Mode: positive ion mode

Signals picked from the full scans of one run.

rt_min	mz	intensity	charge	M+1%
17.16	671.627	2.5e1	-	-
17.16	158.965	2.4e1	-	-
17.16	129.990	2.2e1	-	-
17.16	559.485	2.1e1	-	-
17.16	684.652	1.7e1	-	-
17.16	331.219	1.1e1	-	-
17.17	686.634	2.9e1	-	-
17.17	656.598	2.6e1	-	-
17.17	441.301	2.6e1	-	-
17.17	701.683	1.5e1	-	-
17.17	686.205	1.2e1	-	-
17.17	605.583	3.7e1	-	-
17.17	661.640	3.5e1	-	-
17.17	579.559	3.1e1	-	-
17.17	689.640	2.7e1	-	-
17.17	585.516	1.7e1	-	-
17.17	698.222	1.7e1	-	-
17.17	749.695	1.5e1	-	-
17.18	419.318	3.5e1	-	-
17.18	659.618	3.0e1	-	-
17.18	534.499	2.4e1	-	-
17.18	103.955	1.9e1	-	-
17.18	102.086	1.6e1	-	-
17.18	430.917	8.1e0	-	-
17.19	607.586	3.6e1	-	-
17.19	217.107	3.2e1	-	-
17.19	567.554	2.8e1	-	-
17.19	536.517	2.6e1	-	-
17.19	700.648	2.5e1	-	-
17.19	629.565	2.5e1	-	-
17.19	696.675	2.4e1	-	-
17.19	572.502	1.5e1	-	-
17.20	672.629	2.7e1	-	-
17.20	391.283	2.4e1	-	-
17.20	555.555	2.3e1	-	-
17.20	147.936	1.4e1	-	-
17.20	839.704	1.3e1	-	-
17.20	515.424	1.2e1	-	-
17.21	568.584	3.7e1	-	-
17.21	617.571	3.2e1	-	-
17.21	526.435	2.8e1	-	-
17.21	739.697	1.2e1	-	-
17.22	642.587	2.8e1	-	-
17.22	512.522	2.1e1	-	-
17.22	406.323	1.5e1	-	-
17.23	652.658	3.7e1	-	-
17.23	487.364	3.5e1	-	-
17.23	355.280	2.3e1	-	-
17.23	339.345	3.4e1	-	-
17.23	576.538	3.4e1	-	-
17.23	661.626	3.0e1	-	-
17.23	668.667	2.1e1	-	-
17.23	667.704	1.6e1	-	-
17.24	146.981	3.6e1	-	-
17.24	635.621	3.5e1	-	-
17.24	602.555	3.4e1	-	-
17.24	413.273	3.0e1	-	-
17.24	103.957	2.5e1	-	-
17.24	683.629	2.5e1	-	-
17.24	626.633	2.5e1	-	-
17.24	525.521	1.7e1	-	-
17.25	664.679	3.6e1	-	-
17.25	560.523	3.1e1	-	-
17.25	603.554	2.6e1	-	-
17.25	565.546	2.6e1	-	-
17.25	589.538	2.6e1	-	-
17.25	215.125	2.2e1	-	-
17.25	713.658	1.4e1	-	-
17.25	100.113	8.1e0	-	-
17.26	690.673	3.1e1	-	-
17.26	563.526	2.9e1	-	-
17.26	561.516	2.5e1	-	-
17.26	526.543	2.5e1	-	-
17.26	482.419	2.3e1	-	-
17.26	540.539	2.3e1	-	-
17.26	598.515	2.1e1	-	-
17.26	542.550	1.6e1	-	-
17.28	647.610	3.8e1	-	-
17.28	619.595	3.8e1	-	-
17.28	591.560	3.1e1	-	-
17.28	588.542	2.3e1	-	-
17.28	273.171	3.6e1	-	-
17.28	579.568	3.4e1	-	-
17.28	607.587	3.4e1	-	-
17.28	704.671	3.2e1	-	-
17.28	724.689	2.9e1	-	-
17.28	510.503	2.7e1	-	-
17.29	182.195	3.5e1	-	-
17.29	675.627	3.0e1	-	-
17.29	522.496	2.6e1	-	-
17.29	707.693	2.4e1	-	-
17.29	732.677	1.9e1	-	-
17.29	521.489	1.8e1	-	-
17.29	136.024	9.1e0	-	-
17.30	561.503	3.4e1	-	-
17.30	574.536	3.1e1	-	-
17.30	628.578	2.8e1	-	-
17.30	537.509	2.6e1	-	-
17.30	671.627	2.4e1	-	-
17.30	170.101	1.3e1	-	-
17.30	518.476	1.0e1	-	-
17.31	635.624	3.7e1	-	-
17.31	567.559	3.3e1	-	-
17.31	549.507	3.3e1	-	-
17.31	655.582	2.3e1	-	-
17.31	535.491	2.2e1	-	-
17.31	700.653	2.0e1	-	-
17.32	630.582	3.5e1	-	-
17.32	658.609	3.4e1	-	-
17.32	690.679	3.3e1	-	-
17.32	649.617	3.2e1	-	-
17.32	265.966	2.5e1	-	-
17.32	733.716	1.4e1	-	-
17.32	197.977	9.4e0	-	-
17.33	554.562	3.5e1	-	-
17.33	697.645	2.2e1	-	-
17.33	575.412	1.8e1	-	-
17.33	419.325	1.4e1	-	-
17.34	651.648	3.6e1	-	-
17.34	631.588	3.1e1	-	-
17.34	548.517	3.0e1	-	-
17.34	617.562	2.6e1	-	-
17.34	601.532	2.6e1	-	-
17.34	514.530	1.2e1	-	-
17.34	226.952	2.9e1	-	-
17.34	720.681	2.6e1	-	-
17.34	597.612	2.3e1	-	-
17.35	686.649	3.1e1	-	-
17.35	535.500	2.2e1	-	-
17.35	586.508	1.9e1	-	-
17.35	539.545	1.8e1	-	-
17.35	497.480	1.1e1	-	-
17.36	538.533	3.2e1	-	-
17.36	559.500	2.7e1	-	-
17.36	585.514	2.1e1	-	-
17.36	508.480	1.6e1	-	-
17.36	713.671	1.3e1	-	-
17.36	147.935	1.2e1	-	-
17.37	615.558	2.3e1	-	-
17.37	685.630	2.2e1	-	-
17.37	598.614	2.0e1	-	-
17.38	644.609	3.3e1	-	-
17.38	716.686	3.0e1	-	-
17.38	443.336	2.4e1	-	-
17.38	639.631	2.0e1	-	-
17.38	758.712	2.0e1	-	-
17.38	250.175	1.6e1	-	-
17.38	498.500	1.5e1	-	-
17.38	111.021	9.1e0	-	-
17.39	576.547	3.8e1	-	-
17.39	617.577	2.9e1	-	-
17.39	725.686	1.7e1	-	-
17.39	491.432	1.2e1	-	-
17.39	593.579	3.7e1	-	-
17.39	591.550	3.1e1	-	-
17.39	229.143	1.3e1	-	-
17.39	527.432	1.0e1	-	-
17.40	540.550	3.1e1	-	-
17.40	574.521	3.1e1	-	-
17.40	589.538	2.8e1	-	-
17.40	171.153	1.1e1	-	-
17.41	678.672	3.4e1	-	-
17.41	663.656	2.9e1	-	-
17.41	551.527	2.3e1	-	-
17.41	698.643	2.1e1	-	-
17.41	149.022	1.2e1	-	-
17.41	444.337	6.1e0	-	-
17.42	599.520	2.8e1	-	-
17.42	712.678	2.4e1	-	-
17.42	756.666	1.7e1	-	-
17.42	136.026	1.0e1	-	-
17.43	619.582	3.5e1	-	-
17.43	581.570	3.5e1	-	-
17.43	609.609	3.0e1	-	-
17.43	718.672	2.9e1	-	-
17.43	671.617	2.8e1	-	-
17.43	720.702	2.7e1	-	-
17.43	776.759	1.4e1	-	-
17.44	689.660	3.2e1	-	-
17.44	617.566	3.2e1	-	-
17.44	149.929	1.7e1	-	-
17.44	701.691	1.0e1	-	-
17.44	563.524	3.0e1	-	-
17.44	534.508	2.7e1	-	-
17.44	708.700	2.6e1	-	-
17.44	546.484	2.3e1	-	-
17.44	112.082	1.2e1	-	-
17.45	649.638	3.4e1	-	-
17.45	559.502	1.9e1	-	-
17.45	750.518	1.4e1	-	-
17.46	182.193	3.4e1	-	-
17.46	577.541	3.1e1	-	-
17.46	526.542	2.4e1	-	-
17.46	545.486	1.7e1	-	-
17.46	503.417	1.6e1	-	-
17.46	752.699	1.3e1	-	-
17.47	688.651	3.7e1	-	-
17.47	524.509	3.1e1	-	-
17.47	569.589	2.3e1	-	-
17.47	537.514	2.2e1	-	-
17.47	250.184	1.2e1	-	-
17.48	565.541	3.6e1	-	-
17.48	536.512	3.0e1	-	-
17.48	573.495	2.5e1	-	-
17.48	508.488	2.0e1	-	-
17.48	542.546	1.6e1	-	-
17.48	480.450	1.4e1	-	-
17.49	679.672	2.8e1	-	-
17.49	684.620	2.4e1	-	-
17.49	519.467	1.7e1	-	-
17.49	215.132	1.5e1	-	-
17.49	663.462	1.0e1	-	-
17.50	589.538	3.3e1	-	-
17.50	629.568	3.1e1	-	-
17.50	663.667	2.7e1	-	-
17.50	496.493	1.9e1	-	-
17.50	509.491	1.3e1	-	-
17.50	564.552	3.8e1	-	-
17.50	591.559	3.7e1	-	-
17.50	647.624	3.2e1	-	-
17.50	510.495	2.4e1	-	-
17.50	497.484	1.1e1	-	-
17.51	617.579	2.8e1	-	-
17.51	540.562	2.7e1	-	-
17.51	720.689	2.6e1	-	-
17.51	643.593	2.5e1	-	-
17.52	593.568	3.5e1	-	-
17.52	579.561	3.5e1	-	-
17.52	595.592	3.5e1	-	-
17.52	557.465	1.6e1	-	-
17.53	674.648	3.5e1	-	-
17.53	536.522	3.4e1	-	-
17.53	723.668	1.7e1	-	-
17.54	575.530	2.6e1	-	-
17.54	700.634	2.4e1	-	-
17.54	522.491	2.3e1	-	-
17.54	494.478	1.1e1	-	-
17.55	678.645	2.9e1	-	-
17.55	553.542	2.7e1	-	-
17.55	715.681	1.3e1	-	-
17.55	576.542	3.3e1	-	-
17.55	571.486	2.3e1	-	-
17.56	605.574	3.2e1	-	-
17.56	534.496	2.4e1	-	-
17.56	585.522	2.1e1	-	-
17.56	112.088	2.0e1	-	-
17.56	508.471	1.8e1	-	-
17.57	621.609	3.3e1	-	-
17.57	533.479	1.7e1	-	-
17.57	147.935	1.3e1	-	-
17.58	615.557	2.8e1	-	-
17.58	589.546	2.6e1	-	-
17.58	169.169	1.8e1	-	-
17.59	217.108	2.4e1	-	-
17.59	617.562	2.2e1	-	-
17.59	406.323	1.9e1	-	-
17.59	144.140	1.4e1	-	-
17.59	752.730	1.4e1	-	-
17.60	679.701	2.3e1	-	-
17.60	627.560	2.1e1	-	-
17.61	736.729	2.9e1	-	-
17.61	548.515	2.9e1	-	-
17.61	561.517	2.4e1	-	-
17.61	555.574	1.0e1	-	-
17.62	661.626	3.4e1	-	-
17.62	722.692	3.1e1	-	-
17.62	588.542	3.1e1	-	-
17.62	657.602	2.3e1	-	-
17.62	141.141	2.3e1	-	-
17.62	326.884	1.9e1	-	-
17.62	768.700	1.5e1	-	-
17.63	469.931	3.2e1	-	-
17.63	215.127	2.1e1	-	-
17.63	525.501	1.7e1	-	-
17.63	510.504	1.7e1	-	-
17.63	545.477	1.7e1	-	-
17.63	197.979	1.3e1	-	-
17.64	690.681	3.5e1	-	-
17.64	579.570	3.2e1	-	-
17.65	566.889	3.6e1	-	-
17.65	129.990	3.3e1	-	-
17.65	559.497	2.3e1	-	-
17.65	707.480	1.6e1	-	-
17.65	597.498	1.5e1	-	-
17.65	974.804	1.3e1	-	-
17.65	331.211	1.2e1	-	-
17.65	719.834	7.1e0	-	-
17.66	602.565	3.4e1	-	-
17.66	273.170	3.1e1	-	-
17.66	512.504	2.4e1	-	-
17.66	524.514	2.3e1	-	-
17.66	855.677	8.1e0	-	-
17.66	548.510	3.2e1	-	-
17.66	736.718	2.8e1	-	-
17.66	699.636	2.8e1	-	-
17.66	670.626	2.4e1	-	-
17.67	462.841	2.5e1	-	-
17.67	838.821	1.8e1	-	-
17.67	686.553	1.4e1	-	-
17.67	569.575	1.4e1	-	-
17.68	562.531	3.4e1	-	-
17.68	586.526	2.6e1	-	-
17.68	611.525	1.4e1	-	-
17.69	802.778	2.4e1	-	-
17.69	673.880	1.7e1	-	-
17.70	628.569	2.8e1	-	-
17.70	537.509	2.1e1	-	-
17.70	519.461	1.5e1	-	-
17.70	128.143	8.1e0	-	-
17.71	565.546	3.6e1	-	-
17.71	548.519	2.5e1	-	-
17.71	748.698	1.7e1	-	-
17.71	339.346	1.4e1	-	-
17.72	617.572	3.3e1	-	-
17.72	546.500	3.0e1	-	-
17.72	605.904	1.7e1	-	-
17.72	545.469	1.7e1	-	-
17.72	521.478	1.5e1	-	-
17.72	518.462	1.2e1	-	-
17.72	814.732	1.1e1	-	-
17.72	676.651	3.4e1	-	-
17.72	697.648	2.7e1	-	-
17.72	530.852	1.9e1	-	-
17.72	100.117	8.1e0	-	-
17.73	637.636	3.8e1	-	-
17.73	575.523	3.0e1	-	-
17.73	326.881	2.2e1	-	-
17.74	658.627	3.5e1	-	-
17.74	683.646	3.2e1	-	-
17.74	670.616	3.0e1	-	-
17.74	696.686	2.9e1	-	-
17.74	689.567	2.8e1	-	-
17.74	273.170	2.8e1	-	-
17.74	170.099	1.3e1	-	-
17.74	796.698	7.1e0	-	-
17.75	673.636	3.2e1	-	-
17.75	699.619	2.7e1	-	-
17.75	583.573	2.3e1	-	-
17.75	503.425	1.5e1	-	-
17.75	102.127	1.4e1	-	-
17.75	124.090	1.1e1	-	-
17.76	573.508	2.4e1	-	-
17.76	525.519	1.8e1	-	-
17.76	147.988	1.6e1	-	-
17.77	644.619	3.3e1	-	-
17.77	657.605	2.9e1	-	-
17.77	724.678	2.2e1	-	-
17.77	575.514	3.2e1	-	-
17.77	685.614	3.0e1	-	-
17.77	570.583	2.1e1	-	-
17.77	229.140	1.6e1	-	-
17.77	393.284	8.1e0	-	-
17.78	615.553	3.5e1	-	-
17.78	571.497	2.0e1	-	-
17.82	109.965	3.3e1	-	-
17.83	139.923	2.4e1	-	-
17.83	108.965	1.8e1	-	-
17.84	158.001	3.2e1	-	-
17.84	434.712	2.4e1	-	-
17.84	458.732	2.4e1	-	-
17.84	204.970	1.7e1	-	-
17.85	283.913	2.8e1	-	-
17.87	353.834	2.0e1	-	-
17.87	285.912	1.0e1	-	-
17.88	214.887	1.9e1	-	-
17.88	488.735	1.5e1	-	-
17.89	126.965	3.0e1	-	-
17.90	137.988	2.8e1	-	-
17.90	117.961	1.5e1	-	-
17.90	280.920	8.1e0	-	-
17.90	596.647	8.1e0	-	-
17.91	153.005	2.0e1	-	-
17.92	110.520	3.8e1	-	-
17.92	163.991	2.1e1	-	-
17.92	140.997	1.5e1	-	-
17.93	187.961	1.5e1	-	-
17.94	199.989	2.8e1	-	-
17.94	271.896	2.3e1	-	-
17.94	109.021	1.9e1	-	-
17.94	145.935	3.6e1	-	-
17.94	420.794	2.1e1	-	-
17.94	180.995	1.6e1	-	-
17.95	115.969	3.2e1	-	-
17.95	153.982	1.9e1	-	-
17.95	236.942	9.1e0	-	-
17.95	411.774	8.1e0	-	-
17.96	138.997	2.8e1	-	-
17.96	217.862	1.9e1	-	-
17.96	510.691	7.1e0	-	-
17.97	122.964	1.1e1	-	-
17.98	146.975	2.4e1	-	-
17.98	131.972	1.9e1	-	-
17.98	127.458	1.2e1	-	-
17.98	125.471	1.1e1	-	-
17.98	302.890	1.1e1	-	-
17.98	435.713	8.1e0	-	-
17.98	425.793	7.1e0	-	-
17.99	409.795	1.7e1	-	-
17.99	272.904	9.0e0	-	-
17.99	152.955	8.1e0	-	-
